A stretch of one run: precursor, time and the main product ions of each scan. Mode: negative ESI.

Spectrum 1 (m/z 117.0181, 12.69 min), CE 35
over 25%: 73.028
5 to 25%: 99.007	99.925	117.018
up to 5%: 90.008

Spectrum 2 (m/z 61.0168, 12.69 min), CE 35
over 25%: 60.992

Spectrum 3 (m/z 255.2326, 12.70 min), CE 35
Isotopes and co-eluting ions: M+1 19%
over 25%: 255.233
up to 5%: 220.268	220.279	228.089	228.932

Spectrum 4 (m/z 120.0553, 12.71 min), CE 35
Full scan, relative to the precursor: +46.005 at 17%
over 25%: 120.055
5 to 25%: 61.987
up to 5%: 65.013	75.930	103.881

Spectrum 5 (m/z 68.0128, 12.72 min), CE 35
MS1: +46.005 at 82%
over 25%: 50.002	68.013
up to 5%: 50.710	53.345	62.058	62.288	64.193	65.997

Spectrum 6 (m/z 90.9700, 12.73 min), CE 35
over 25%: 90.970
5 to 25%: 74.989
up to 5%: 50.984	56.960	59.966	70.020	70.100

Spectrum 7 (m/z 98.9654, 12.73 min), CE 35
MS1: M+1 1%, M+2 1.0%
over 25%: 56.989	96.938

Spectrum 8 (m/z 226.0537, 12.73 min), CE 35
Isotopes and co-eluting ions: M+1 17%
over 25%: 57.033	141.000	156.011	226.054
5 to 25%: 92.049	218.952
up to 5%: 64.969	78.958	126.890	218.965

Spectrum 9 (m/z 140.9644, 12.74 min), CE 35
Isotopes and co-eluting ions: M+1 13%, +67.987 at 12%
over 25%: 74.993
5 to 25%: 63.961

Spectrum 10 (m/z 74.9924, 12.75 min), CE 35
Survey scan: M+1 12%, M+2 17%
over 25%: 74.993

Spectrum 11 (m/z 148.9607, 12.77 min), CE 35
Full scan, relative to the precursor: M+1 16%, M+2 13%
over 25%: 74.993	148.961

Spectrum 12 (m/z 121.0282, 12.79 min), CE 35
over 25%: 65.997	93.033	94.992	121.028
5 to 25%: 65.013	78.958	87.902

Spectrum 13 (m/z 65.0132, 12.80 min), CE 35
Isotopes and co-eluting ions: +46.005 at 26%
over 25%: 65.013
up to 5%: 55.016

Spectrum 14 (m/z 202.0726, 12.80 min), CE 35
over 25%: 61.901	61.987	84.075	133.039	135.981	141.177	149.196	159.067	174.007	175.062	183.992	202.073

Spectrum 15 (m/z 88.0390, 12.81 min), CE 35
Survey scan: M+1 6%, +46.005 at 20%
over 25%: 88.039
up to 5%: 51.961	57.992	83.972	83.987

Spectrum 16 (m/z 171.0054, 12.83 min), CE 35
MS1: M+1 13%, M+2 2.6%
over 25%: 78.958
5 to 25%: 96.968	171.005

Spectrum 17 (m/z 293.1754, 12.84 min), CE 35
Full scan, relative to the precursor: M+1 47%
over 25%: 220.146	221.154	236.105
5 to 25%: 71.013	192.115	266.941	270.010	271.177	289.269	293.177
up to 5%: 52.918	72.008	147.907

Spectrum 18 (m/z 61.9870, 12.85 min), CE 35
over 25%: 61.987
5 to 25%: 61.995

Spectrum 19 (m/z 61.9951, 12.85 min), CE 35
over 25%: 61.987
5 to 25%: 61.995

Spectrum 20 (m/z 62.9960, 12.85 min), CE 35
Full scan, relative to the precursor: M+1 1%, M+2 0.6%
over 25%: 62.996
up to 5%: 60.992

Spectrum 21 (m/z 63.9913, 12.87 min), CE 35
over 25%: 63.991
5 to 25%: 63.999
up to 5%: 62.996	63.961

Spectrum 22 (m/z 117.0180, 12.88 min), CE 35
over 25%: 73.028
5 to 25%: 99.008	99.925	117.018
up to 5%: 90.008

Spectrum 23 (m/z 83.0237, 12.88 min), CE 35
over 25%: 83.024
5 to 25%: 66.958
up to 5%: 58.929	65.013

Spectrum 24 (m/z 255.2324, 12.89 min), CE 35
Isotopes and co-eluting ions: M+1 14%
over 25%: 255.233
up to 5%: 74.993	219.768	219.779	242.922

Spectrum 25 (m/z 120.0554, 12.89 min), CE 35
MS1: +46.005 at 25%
over 25%: 120.056
5 to 25%: 61.987
up to 5%: 52.922	65.013	65.997	79.029

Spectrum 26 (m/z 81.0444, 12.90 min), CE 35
over 25%: 81.044
5 to 25%: 64.018	65.013	78.958

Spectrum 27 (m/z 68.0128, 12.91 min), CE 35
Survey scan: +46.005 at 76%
over 25%: 50.002	68.013
up to 5%: 57.484	64.580	65.943	65.997

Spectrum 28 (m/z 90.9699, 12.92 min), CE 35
over 25%: 90.970
5 to 25%: 74.989
up to 5%: 50.002	67.089

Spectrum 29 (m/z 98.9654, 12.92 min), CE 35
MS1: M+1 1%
over 25%: 59.924	73.931

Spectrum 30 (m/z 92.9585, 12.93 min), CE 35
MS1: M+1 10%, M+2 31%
over 25%: 65.013	65.997	73.010	74.989	90.970	92.959
5 to 25%: 65.038	66.017	92.956

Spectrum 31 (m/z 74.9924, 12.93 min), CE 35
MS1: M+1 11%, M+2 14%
over 25%: 74.993

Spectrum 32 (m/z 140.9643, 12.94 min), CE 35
over 25%: 74.993
5 to 25%: 63.961

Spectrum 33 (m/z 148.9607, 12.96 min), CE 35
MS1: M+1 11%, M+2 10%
over 25%: 74.993	148.961

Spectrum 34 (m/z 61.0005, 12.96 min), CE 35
over 25%: 60.992

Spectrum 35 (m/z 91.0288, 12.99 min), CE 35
over 25%: 74.990	91.029
5 to 25%: 50.002	59.966
up to 5%: 62.964

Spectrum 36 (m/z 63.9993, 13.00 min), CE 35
over 25%: 63.991
5 to 25%: 63.999
up to 5%: 62.996	63.961

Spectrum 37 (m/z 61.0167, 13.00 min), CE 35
over 25%: 60.992

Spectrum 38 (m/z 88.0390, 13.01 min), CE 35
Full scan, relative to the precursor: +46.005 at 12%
over 25%: 88.039
up to 5%: 58.316	61.718	81.846

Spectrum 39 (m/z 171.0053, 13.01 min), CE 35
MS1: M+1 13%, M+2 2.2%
over 25%: 78.958
5 to 25%: 96.968	171.006

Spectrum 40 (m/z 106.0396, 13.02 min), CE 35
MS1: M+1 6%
over 25%: 106.040
5 to 25%: 64.018	65.013
up to 5%: 59.995	79.029	103.919

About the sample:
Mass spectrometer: Q Exactive
Study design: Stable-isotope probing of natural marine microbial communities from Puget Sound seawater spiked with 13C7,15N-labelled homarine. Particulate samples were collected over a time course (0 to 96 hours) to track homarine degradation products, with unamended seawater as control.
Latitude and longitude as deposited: 48.15 N, 123.01 W
Treatment: 13C7,15N-labelled homarine
Dose: 90 nM
Method: HILIC negative mode DDA
Material: marine particulate matter on filter
Setting: Puget Sound seawater, 8 m depth, summer
Time: 96 hours
Title: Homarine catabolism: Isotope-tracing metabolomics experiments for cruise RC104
